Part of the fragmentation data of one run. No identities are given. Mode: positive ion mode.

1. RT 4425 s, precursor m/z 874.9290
575.5157	4
577.6573	2
590.6449	1
601.6420	3
603.6577	2
689.7418	2
781.8734	1
800.9548	3
821.9350	13
839.9180	100
856.8888	13
857.9220	27

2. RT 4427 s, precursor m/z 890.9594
566.7540	5
577.4632	3
590.7549	4
591.5981	12
605.6631	5
617.7113	6
619.6237	3
622.7488	4
815.0897	4
815.9831	5
827.9872	3
834.9736	4
835.8586	4
838.0037	23
854.8219	4
855.9599	63
873.0051	48
873.9648	100

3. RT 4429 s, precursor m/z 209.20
109.1219	1
139.0571	7
149.0273	100
153.0917	1
167.0218	49
191.0603	68

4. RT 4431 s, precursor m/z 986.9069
575.5408	2
577.5388	6
603.5487	31
605.6248	2
631.5848	54
659.6193	70
660.3494	1
661.6674	1
685.6726	2
687.6499	100
713.6466	6
715.6689	23
952.0070	2
969.3234	3
969.9492	38

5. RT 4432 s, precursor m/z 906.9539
551.5737	6
577.7045	11
578.6580	6
579.6262	13
604.7089	5
605.6210	100
606.7099	11
607.6401	52
633.5644	26
635.7268	10
661.6336	8
842.0072	5
854.0201	8
856.0243	5
871.3876	5
872.1570	12
889.0673	22
889.9816	15

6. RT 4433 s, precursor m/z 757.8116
435.5306	6
463.5117	6
505.6766	9
519.4804	10
533.7068	6
547.6158	10
561.6220	8
575.7321	10
589.7142	10
603.7620	14
617.6982	8
631.7510	11
645.8083	10
659.8132	6
673.8719	11
687.8448	8
701.7911	6
739.8953	100

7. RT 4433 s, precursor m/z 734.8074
97.1005	2
111.1167	3
124.9989	2
125.1322	2
184.0727	100
282.3149	2
310.3411	2
338.3761	5
354.3722	7
356.3870	23
464.4690	2
476.5144	2
592.6318	2
594.6562	2
610.6479	1
688.7730	5
716.7960	2
734.8095	26

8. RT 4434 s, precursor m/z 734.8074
184.0226	11
338.3618	2
356.4323	13
496.5609	4
580.6263	4
594.8240	1
610.7457	2
674.8171	1
688.8902	6
702.8986	1
716.9016	19
717.8643	100
718.6770	2

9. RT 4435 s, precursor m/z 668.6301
277.2632	2
285.2037	2
295.3394	14
352.1850	2
369.3418	100
411.1101	2
416.0140	2
429.5125	4
430.4214	2
496.4526	3
497.1730	2
577.7245	2
609.2588	2
611.0585	2
632.6694	6
638.7580	2
650.7197	7
652.3028	18

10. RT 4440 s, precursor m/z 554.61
282.3135	3
283.3188	6
284.3177	4
296.3299	5
297.3331	11
298.3382	2
301.3283	1
339.3788	2
340.3829	2
356.3875	14
357.3905	54
358.3936	46
433.2485	1
451.0191	1
522.5853	3
535.5986	7
536.5981	4
554.6127	100

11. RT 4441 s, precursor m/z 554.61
283.3426	1
358.4328	100
399.4674	1
400.4749	1
521.6706	2
535.6912	2

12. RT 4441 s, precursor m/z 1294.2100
667.7527	14
680.7106	10
1012.7096	11
1039.8014	10
1040.8638	12
1041.8059	47
1042.7595	41
1059.8949	25
1082.0332	33
1116.0934	10
1192.4485	10
1234.4125	20
1236.2411	12
1248.5939	10
1258.2407	23
1262.4246	10
1276.3073	100
1277.3667	15

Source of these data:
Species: Homo sapiens
Acquired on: LTQ Orbitrap Velos
Sample: treatment: mock infection; extract: MPLEx chloroform phase (lipids); time: 0 h; material: primary human microvascular endothelial cells; method: lipidomics, positive mode, HSS T3 column, LTQ Orbitrap Velos
Data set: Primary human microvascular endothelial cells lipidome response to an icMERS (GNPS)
